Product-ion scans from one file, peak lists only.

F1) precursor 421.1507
# s [>20%]
371.1507; 353.1416; 325.1442; 285.0745; 269.0821; 179.0337
# m [5-20%]
324.1332; 315.0922; 310.1190; 297.1474; 297.0778; 257.0771; 256.0700; 241.0861; 235.0940; 209.0434; 153.0553
# w [<5%]
271.0988; 209.1157; 107.0519
